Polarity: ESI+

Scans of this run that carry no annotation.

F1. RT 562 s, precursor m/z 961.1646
961.1721 100
959.6505 20
389.2455 14
940.9148 14
123.0811 12
728.7573 12
958.1832 12
145.0273 11
302.2084 11
505.3010 11
387.2233 10
141.1572 9
181.0369 9
367.2713 9

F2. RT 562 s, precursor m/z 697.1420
697.1457 100
190.9033 34
695.0123 19
175.1327 19
358.8185 18
695.5853 17
137.0971 16
235.1616 16
694.5687 16
695.4069 16
166.1288 13
415.2419 13
265.1893 13
398.4019 13

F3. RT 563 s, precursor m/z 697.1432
697.1401 100
695.4462 19
117.0905 19
190.9048 18
166.1273 15
359.8204 14
679.0946 13
694.4783 13
674.6462 11
695.5601 11
609.4209 10
693.5510 10
162.9205 10
243.1698 10

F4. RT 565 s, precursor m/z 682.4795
117.0885 100
401.2303 92
680.5427 86
336.2178 71
680.4890 62
619.3983 58
113.1005 56
679.4429 56
243.1564 54
101.1033 53
118.0911 53
385.0355 53
438.2547 51
556.3535 51

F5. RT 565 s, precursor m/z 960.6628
960.6656 100
881.6075 11
190.9049 10
271.1499 10
949.0570 10
957.0222 10
285.9796 9
367.3028 9
465.2235 9
633.4855 9
176.0860 8
792.5860 8
286.0496 8
590.4395 8

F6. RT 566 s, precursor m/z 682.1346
682.1252 100
427.2975 32
215.1498 27
401.2283 26
234.8313 22
195.8042 22
273.1849 20
108.0855 19
161.1169 19
679.5424 19
625.3646 18
248.1546 17
645.4510 17
156.0996 16

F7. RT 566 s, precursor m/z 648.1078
648.1084 100
99.0780 35
361.2351 21
447.2847 20
646.5081 16
467.8061 15
622.4246 14
326.2166 13
273.1726 12
407.2191 12
646.4130 12
559.8299 11
189.1168 11
327.2188 11

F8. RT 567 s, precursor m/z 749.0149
749.0079 100
746.5061 95
745.8293 89
746.1738 49
747.4943 23
233.1792 19
305.8715 18
649.4757 17
747.4528 17
746.6017 16
727.5445 15
115.0760 14
316.2025 14
391.1032 14

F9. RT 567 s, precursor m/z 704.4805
704.4799 100
99.0825 25
701.4678 25
233.1699 22
249.1690 22
701.8032 20
689.6060 20
298.8838 19
165.0995 17
186.1234 17
175.1324 17
191.1468 17
253.1011 16
283.2585 16

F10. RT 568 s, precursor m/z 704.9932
704.9955 100
283.2570 45
175.1310 37
702.5161 28
165.1006 24
131.0816 21
701.4752 21
282.2047 21
238.1103 20
367.2791 20
331.2124 19
335.2263 19
152.1095 18
189.1300 18

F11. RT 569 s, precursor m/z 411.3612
411.3654 100
393.3510 9
409.3796 5
97.1006 5
211.0468 5
246.0254 5
111.1142 4
144.9620 4
409.4599 4
233.1050 4
383.0013 4
409.1933 4
105.0722 3
161.0983 3

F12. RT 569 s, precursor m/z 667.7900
667.7886 100
665.5504 23
235.1547 19
99.0794 14
233.1725 13
494.9901 12
665.4367 12
302.7080 11
410.2544 11
350.7210 11
664.4194 11
151.1188 11
294.1910 11
403.2595 11

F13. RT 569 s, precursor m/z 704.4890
704.4871 100
283.2625 13
702.4891 10
117.0900 8
277.1777 8
243.1680 7
701.7828 7
631.4449 7
682.4661 7
469.3352 7
172.1140 7
210.8053 7
561.4644 7
190.8965 6

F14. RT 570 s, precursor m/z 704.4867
704.4883 100
700.7971 10
701.8016 9
409.2675 9
244.1618 8
701.4703 8
702.0013 8
702.9819 7
702.1458 7
701.5394 6
702.5045 6
157.1246 6
283.2634 6
285.2617 5

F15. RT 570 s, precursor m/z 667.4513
667.4526 100
166.1239 19
665.4304 16
108.0871 14
157.1240 14
664.1188 13
331.2184 11
382.3098 10
155.0953 9
195.1476 9
517.2567 9
631.9308 9
344.2181 9
105.0679 8

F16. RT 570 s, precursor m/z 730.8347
727.5029 100
727.5532 49
726.9961 44
729.1756 34
291.2236 31
254.1701 25
87.0422 25
108.0858 23
293.6908 22
712.8835 22
727.9997 22
283.2619 21
195.8087 20
267.1792 20

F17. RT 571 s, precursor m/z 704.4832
704.4844 100
701.8162 25
702.5089 18
529.4380 14
404.7559 11
288.1853 11
438.3025 11
648.1270 11
700.0242 11
701.4843 11
115.0742 10
204.1560 10
117.0914 10
267.1576 10

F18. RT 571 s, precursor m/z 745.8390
745.8384 100
660.4536 39
245.1690 29
743.5117 29
117.0932 25
163.0779 25
737.5040 25
331.2045 24
682.4562 24
251.0957 23
267.1758 22
293.1863 22
311.2926 22
326.2227 22

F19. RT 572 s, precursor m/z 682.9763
682.9719 100
117.0858 23
680.0015 16
115.0786 15
680.4861 14
267.1749 14
419.2675 14
81.0343 13
283.2630 13
175.1272 12
262.8361 12
228.8220 12
181.0609 11
233.1737 11

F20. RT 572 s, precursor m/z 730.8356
727.5089 100
726.9940 57
727.5915 33
728.4894 33
727.5537 32
175.1334 30
728.5665 28
331.2090 23
355.4341 22
81.0365 21
423.3477 20
117.0864 19
267.1787 19
363.9091 19

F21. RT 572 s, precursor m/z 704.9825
704.9852 100
701.8173 35
702.5143 17
117.0905 17
682.7932 16
537.2690 14
701.5726 14
196.1386 13
682.4638 13
233.1806 13
253.1638 13
203.0569 12
672.5826 12
701.9912 12

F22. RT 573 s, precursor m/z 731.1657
731.1651 100
729.5918 15
727.5013 11
215.1503 11
324.9685 8
99.0777 7
185.1167 7
729.2148 7
396.9412 6
101.0793 6
285.8488 6
321.0893 6
244.1633 5
417.7693 5

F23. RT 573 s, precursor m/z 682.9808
682.9739 100
401.2274 19
681.2069 18
680.5171 15
81.0317 15
87.0451 14
680.4911 14
195.7988 14
335.2168 12
681.3778 12
390.2417 12
665.0676 11
181.0882 10
129.9728 10

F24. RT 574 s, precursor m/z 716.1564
716.1591 100
621.4190 12
714.4838 12
713.5640 12
100.0803 10
281.1359 10
145.1032 10
251.0936 10
117.0912 10
265.8499 10
713.8478 10
133.0850 9
391.2738 9
97.0654 9

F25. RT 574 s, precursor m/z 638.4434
638.4432 100
635.4591 14
635.1785 12
322.2013 11
389.2355 10
448.1987 10
613.2021 10
635.5076 10
635.6580 10
584.7162 10
149.0539 9
438.8385 9
499.2501 9
250.2507 9

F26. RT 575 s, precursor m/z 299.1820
299.1805 100
297.1666 12
283.2834 9
82.9468 7
84.0788 6
190.8995 6
183.1143 5
115.9638 5
239.1344 5

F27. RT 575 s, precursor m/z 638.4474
638.4450 100
635.3719 13
415.2494 11
352.1548 10
635.4197 9
636.4321 9
636.4645 9
173.0740 8
167.1130 8
351.2351 7
284.8189 7
231.1656 7
233.1653 7
251.0904 7

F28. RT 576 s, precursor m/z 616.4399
540.0018 100
475.9916 64
351.9606 60
289.9429 58
393.9674 58
477.9909 54
616.4484 50
245.9357 47
331.9537 46
413.9744 40
243.9423 37
287.9461 36
274.9352 35
558.0131 35

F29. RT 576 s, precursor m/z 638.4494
638.4485 100
305.1368 13
636.4894 10
467.3142 8
217.0742 8
309.2573 8
403.2575 8
635.5295 7
87.0423 7
205.1978 7
507.2824 7
273.1462 6
300.9732 6
537.3865 6

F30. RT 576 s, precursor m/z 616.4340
616.4291 100
393.9663 88
540.0046 83
475.9905 78
247.9330 70
413.9745 70
287.9490 54
246.9219 49
289.9414 40
331.9557 35
477.9858 35
274.9327 34
455.9841 33
351.9594 30

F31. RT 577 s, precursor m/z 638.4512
638.4502 100
283.2652 8
636.4745 7
99.0808 6
456.3549 5
569.3962 5
635.5151 4
636.4199 4
247.0208 4
247.0889 4
303.1451 4
375.7260 4
267.1739 4
299.1490 4

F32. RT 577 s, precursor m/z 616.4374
616.4316 100
331.9525 84
540.0050 73
351.9581 46
393.9698 37
289.9425 34
475.9944 34
455.9903 31
267.9427 30
212.9170 29
413.9851 29
246.9214 28
287.9461 27
245.9364 25

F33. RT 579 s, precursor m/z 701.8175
416.7636 100
433.2701 88
171.7883 82
291.2125 80
195.8045 78
679.5038 76
108.0881 73
699.5141 73
466.8174 71
402.2850 69
460.2876 69
441.2035 67
352.2448 65
604.5917 65

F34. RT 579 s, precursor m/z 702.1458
702.1431 100
108.0853 35
699.5176 25
175.1363 20
700.5091 19
173.0815 18
413.2021 16
177.1162 15
186.1208 15
700.5472 14
190.1371 13
380.2607 13
524.9459 13
267.1800 13

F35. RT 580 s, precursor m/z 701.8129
701.8121 100
175.1300 10
117.0921 9
699.7718 9
660.9516 9
662.0056 8
699.4795 7
281.0571 7
157.1289 7
699.5432 7
490.3185 6
648.4329 6
339.8943 6
259.1851 6

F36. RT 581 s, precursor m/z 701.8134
701.8116 100
699.5610 12
117.0916 12
286.2004 9
699.7089 9
99.0763 8
699.4771 7
678.1781 7
435.3904 6
195.8036 6
556.8909 6
683.2897 6
699.4237 6
101.0970 5

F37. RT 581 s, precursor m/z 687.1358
687.1400 100
685.4373 55
117.0877 23
507.8494 21
215.1484 19
403.2400 18
186.1231 18
685.4999 17
381.2629 17
683.4790 17
305.1541 16
401.2332 16
684.7767 15
298.2747 15

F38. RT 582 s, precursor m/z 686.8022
686.8005 100
117.0912 14
683.4703 10
447.8082 9
403.2369 9
404.2530 7
81.0377 7
679.4462 7
137.1065 7
286.8579 7
344.9125 7
538.0640 7
683.8359 7
421.2829 6

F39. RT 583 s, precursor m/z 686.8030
686.8085 100
683.5388 11
229.8283 11
137.1037 10
684.4788 9
186.1210 8
557.0590 8
99.0815 8
467.3201 8
83.0866 7
117.0968 7
118.0921 7
286.6949 7
380.7588 7

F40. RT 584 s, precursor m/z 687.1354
687.1334 100
685.4441 22
403.2396 12
679.4722 9
685.5723 9
338.8445 9
684.6156 8
108.0806 8
302.1592 7
215.1440 7
365.0041 7
683.4951 7
684.4924 7
649.1646 6

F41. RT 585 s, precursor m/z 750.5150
750.5078 100
713.4874 13
282.1779 13
186.1264 11
748.8392 11
507.3558 10
641.4495 10
467.9866 10
482.9305 9
99.0813 9
747.5099 9
335.2229 9
378.2461 9
467.3110 9

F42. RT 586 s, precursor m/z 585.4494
585.4473 100
210.0834 9
165.1578 8
270.9245 8
486.3769 8
215.0896 8
304.9779 8
282.2700 7
192.8997 7
261.1292 7
283.2441 7
416.2341 7
80.9496 7
275.0910 6

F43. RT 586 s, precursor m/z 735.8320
735.8365 100
733.4991 21
734.0093 16
733.2310 12
173.0792 11
273.1168 11
196.1399 10
492.3351 10
235.0670 10
278.9324 10
291.2145 9
457.2774 8
507.6619 8
468.3292 8

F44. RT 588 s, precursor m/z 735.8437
735.8348 100
173.0747 38
734.1869 30
733.4955 23
416.3007 19
89.0655 17
675.0820 16
115.0789 15
734.3022 15
161.1168 14
732.5492 14
733.0242 14
551.7037 14
417.9557 12

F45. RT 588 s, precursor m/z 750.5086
750.5078 100
496.3308 13
489.8601 12
351.2088 10
628.9620 10
474.5754 10
381.2484 9
619.4017 9
708.8816 9
454.9666 8
747.6689 8
586.4489 8
513.0079 7
621.4221 7

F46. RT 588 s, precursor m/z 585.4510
585.4479 100
583.3121 6
558.0164 6
215.1403 5
124.0392 5
136.0498 5
404.2459 5
80.9511 4
372.2317 4
529.3784 4
347.3092 4
408.9666 4
265.9374 4
90.9780 4

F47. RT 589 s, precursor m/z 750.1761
750.1691 100
748.1106 24
746.8300 22
366.0045 22
377.9711 21
291.8539 21
576.3830 19
746.5476 19
748.5397 18
467.3029 18
701.3017 18
748.0424 18
206.1277 17
289.1396 17

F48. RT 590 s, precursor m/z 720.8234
720.8278 100
717.5307 24
684.7803 15
717.1648 15
438.7775 12
718.4800 11
718.5071 11
716.3998 11
718.7506 11
383.9341 10
243.1559 10
325.2238 10
481.3531 9
407.2832 9

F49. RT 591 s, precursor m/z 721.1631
721.1603 100
718.9942 18
157.1182 11
719.5123 11
246.1638 9
363.9069 9
175.1295 8
354.8980 8
359.2300 8
612.4113 8
311.2567 8
101.0731 8
371.2355 8
710.6359 8

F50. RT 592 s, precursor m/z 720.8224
720.8251 100
718.4925 38
717.7258 30
235.1618 21
306.2087 20
719.0120 19
138.0464 18
579.0251 18
717.9923 17
718.9661 16
118.0944 16
244.1616 16
119.9504 15
368.3308 15

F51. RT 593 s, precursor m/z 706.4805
706.4821 100
235.1638 24
217.1072 18
233.1794 17
317.8899 17
704.0002 16
247.8261 16
328.9857 15
424.7839 15
166.1348 15
190.9021 14
533.3903 14
679.4630 14
248.1671 14

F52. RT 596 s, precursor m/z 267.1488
107.9660 100
129.9927 94
207.0961 94
246.9345 94
147.0834 65

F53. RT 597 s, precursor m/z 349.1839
349.1835 100
347.1845 10
236.9326 3
203.9582 3
347.2294 2
230.9910 2
300.3506 2
293.1313 2
331.0066 2
90.0590 2
325.9723 2
332.1898 2
291.1538 2
308.1000 2

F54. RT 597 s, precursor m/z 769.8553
769.8509 100
767.5873 18
721.5194 16
766.6077 16
467.3068 16
767.5250 14
768.0499 13
265.1292 12
320.8712 12
115.0715 11
162.9025 11
766.1530 11
768.2681 11
733.2160 10

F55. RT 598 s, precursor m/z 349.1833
349.1850 100
333.2043 7
110.0704 6
332.9593 6
171.1392 5
263.1226 5
203.0611 4
205.0728 4
347.1540 4
143.9666 4
161.0194 4
327.0493 4
223.0881 3
347.2341 3

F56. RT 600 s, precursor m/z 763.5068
101.0700 100
706.4869 25
707.1655 16
183.0580 14
679.4510 11
308.1080 11
409.2792 11
706.1937 10
210.9931 9
293.1013 9
510.3266 9
206.9065 9
271.0896 9
348.2111 9

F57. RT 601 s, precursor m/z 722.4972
685.4352 100
720.8256 25
686.4381 20
664.4559 10
663.4558 10
495.2721 7
551.3267 7
719.0054 6
327.0816 5

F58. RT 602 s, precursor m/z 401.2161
399.3077 100
353.1822 19
352.6861 10
247.9359 8
173.0805 7
373.9625 5
148.9767 5
117.9570 5
278.0737 5
354.1815 5
204.9799 5
344.6625 5
358.0046 5
368.9818 5

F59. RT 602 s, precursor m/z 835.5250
173.0781 100
833.2305 16
174.0826 11
833.5494 8
833.9024 8
832.9011 6

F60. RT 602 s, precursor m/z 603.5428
603.5461 100
466.3097 8
545.3973 7
393.2914 7
446.2174 7
315.1934 6
601.3170 6
351.2271 6
560.0392 6
571.3573 6
210.9626 6
378.8603 5
601.8881 5
365.0262 5

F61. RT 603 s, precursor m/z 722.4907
685.4358 100
686.4351 17
663.4577 15
720.8312 11
664.4577 11
495.2637 10
607.3934 8
439.2030 8
551.3308 6
383.1430 6
719.0016 4

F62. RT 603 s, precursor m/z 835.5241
173.0788 100
833.2330 12
174.0813 12
832.8947 5

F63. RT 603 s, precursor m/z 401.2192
399.3081 100
352.6824 18
353.1797 18
353.6828 10
354.6708 9
377.9969 8
325.1447 6
391.7036 6
212.9098 6
312.2992 5
344.6643 5
355.1688 5
196.0734 4
278.0757 4

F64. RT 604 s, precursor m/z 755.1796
755.1789 100
753.5200 49
753.2827 23
752.4822 20
752.2330 17
753.0285 15
685.4364 15
296.8618 14
697.7980 11
101.0997 11
271.1590 11
278.9317 10
753.1830 9
749.9740 9

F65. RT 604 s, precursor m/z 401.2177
399.3091 100
353.1866 17
352.6734 14
399.1978 9
353.6695 8
401.2191 7
132.9841 6
399.2523 6
293.2097 6
378.7057 5
177.0892 5
357.0088 5
117.9606 5
162.9942 5

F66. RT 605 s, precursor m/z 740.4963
738.5153 100
467.3184 67
293.1913 47
736.5288 40
203.1696 38
409.7692 37
549.7128 36
685.4321 33
235.1035 31
688.4868 31
699.4399 31
701.5089 31
285.1325 30
376.2536 30

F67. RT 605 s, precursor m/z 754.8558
753.2727 100
754.8475 86
753.0179 28
453.2934 19
430.2857 13
753.0959 12
706.1352 11
752.0338 11
215.1627 10
751.4315 10
343.2441 10
540.3648 9
685.5296 9
692.9379 9

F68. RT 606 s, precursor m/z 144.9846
121.9657 100
144.9824 19
131.9618 15

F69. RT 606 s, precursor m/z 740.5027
740.5075 100
738.9911 29
737.5128 22
736.7391 19
467.8148 15
738.0130 15
191.0807 14
442.3041 13
738.7540 13
326.7273 12
279.1970 12
568.3688 12
738.3640 12
585.3860 11

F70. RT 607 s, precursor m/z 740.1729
740.1695 100
737.4927 23
738.4903 15
87.0445 14
686.4341 11
117.0827 10
736.1599 9
463.0554 8
738.5594 8
553.3596 8
719.7422 7
115.0746 7
233.1749 7
266.2042 7

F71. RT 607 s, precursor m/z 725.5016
685.4373 100
686.4362 32
687.4409 12
663.4608 8
664.4514 5

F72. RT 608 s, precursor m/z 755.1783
755.1733 100
753.2770 93
753.5232 91
753.0118 51
671.8939 14
685.4413 13
746.9620 13
752.2291 13
438.2812 12
751.0729 12
621.4181 12
306.2012 11
700.8011 11
753.6588 11

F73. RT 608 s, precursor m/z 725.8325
685.4366 100
686.4401 32
725.8301 15
687.4405 8
383.1399 5
664.4625 5
723.4603 5
663.4509 4

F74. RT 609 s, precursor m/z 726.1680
685.4379 100
686.4386 62
726.1583 16
687.4460 12
686.5035 6
706.1689 6
209.0807 4

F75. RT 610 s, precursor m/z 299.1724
253.1794 100
215.8627 70
192.0696 68
283.0924 54
200.1155 52
297.1971 50
283.2861 48
80.9475 42
191.0303 42
297.2384 42
89.0602 40
120.9887 38
231.0623 38
243.0419 38

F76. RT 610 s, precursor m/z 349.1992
347.1785 100
225.1421 35
347.2120 35
177.0740 29
346.9608 27
101.0577 26
253.1061 23
181.9505 21
279.1111 20
180.9937 18
194.1363 17
294.1432 17
295.1647 17
305.1624 17

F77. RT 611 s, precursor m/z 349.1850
349.1846 100
288.0185 6
284.1503 4
178.0866 4
280.1559 4
180.0806 4
319.1477 4
347.2543 4
123.0338 3
218.9221 3
232.9751 3
239.9800 3

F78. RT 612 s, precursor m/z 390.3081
390.3105 100
308.0002 5
133.9937 5
190.8874 5
286.9336 5
235.0587 4
330.8015 4
222.1082 4
195.1279 4
222.9792 4
258.9636 4
364.1896 4
323.1430 4
184.9755 4

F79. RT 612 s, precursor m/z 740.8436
740.8381 100
739.0211 22
233.0806 18
243.1210 16
302.7156 16
87.0455 15
506.5835 14
738.4333 14
611.9083 13
446.2842 13
431.2769 12
437.0296 12
544.3725 12
726.2104 12

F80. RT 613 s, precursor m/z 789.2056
789.2064 100
787.5696 24
753.7825 12
125.1051 11
122.1015 10
787.3146 10
193.1222 9
729.5530 9
785.5475 9
292.2072 8
125.0816 8
273.0191 8
703.4905 8
747.5487 8

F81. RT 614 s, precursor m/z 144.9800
121.9653 100
144.9819 37
131.9629 27

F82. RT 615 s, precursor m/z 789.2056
789.1992 100
626.9595 16
784.2028 13
237.1559 12
787.5546 12
124.0867 12
740.8419 12
87.0446 12
532.9612 12
245.0644 11
619.8563 11
785.3307 11
267.1778 11
371.2098 11

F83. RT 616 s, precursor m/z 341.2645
341.2680 100
339.3491 12
209.0791 6
226.8983 6
242.1997 6
336.0108 6
257.0439 5
322.9128 5
172.0766 5
203.0589 5
87.0433 4
153.0339 4
179.0669 4
253.1390 4

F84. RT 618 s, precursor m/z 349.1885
349.1848 100
347.1822 12
129.9860 7
178.9989 7
237.0105 6
338.2586 6
135.0024 5
231.1316 5
253.8862 5
306.1708 5
183.0286 4
207.0995 4
251.1766 4
207.0330 4

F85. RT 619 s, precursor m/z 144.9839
121.9655 100
144.9812 39
131.9620 31
123.9636 7

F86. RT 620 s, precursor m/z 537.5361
537.5411 100
282.2787 80
283.2819 35
281.2917 19
299.3046 13
489.8071 13
535.3278 10
300.3129 8
494.2108 7
425.0491 6
497.0055 5
208.8981 5
336.8025 5
495.3322 5

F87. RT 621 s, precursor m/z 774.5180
774.5272 100
771.7670 17
574.4778 14
771.6019 14
179.1063 13
754.7532 12
770.6349 11
177.1245 10
540.8604 10
726.2253 10
753.5148 10
181.0812 9
223.1445 9
753.7693 9

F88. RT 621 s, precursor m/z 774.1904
774.1930 100
771.6201 43
770.6155 41
753.2625 34
772.0208 34
755.0261 32
225.1489 29
425.0625 28
691.4953 28
583.8798 27
612.8845 27
753.0084 26
772.1356 26
174.0701 25

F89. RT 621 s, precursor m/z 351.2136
349.1835 100
351.2152 91
280.9510 16
322.9950 9
177.0550 8
332.9718 7
249.1080 7
194.0738 7
211.0931 6
283.0136 6
224.1040 6
246.0062 6
333.2012 5
213.0748 5

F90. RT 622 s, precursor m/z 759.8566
759.8513 100
757.6168 30
758.3237 20
452.2924 17
757.5037 14
612.9127 12
132.9811 11
464.9745 11
683.4756 11
756.2401 11
706.1644 10
712.8557 10
756.9904 10
216.1051 10

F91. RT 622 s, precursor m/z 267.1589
249.1490 100
219.0598 89
129.9876 82
197.1042 74
197.9723 63
185.0049 59
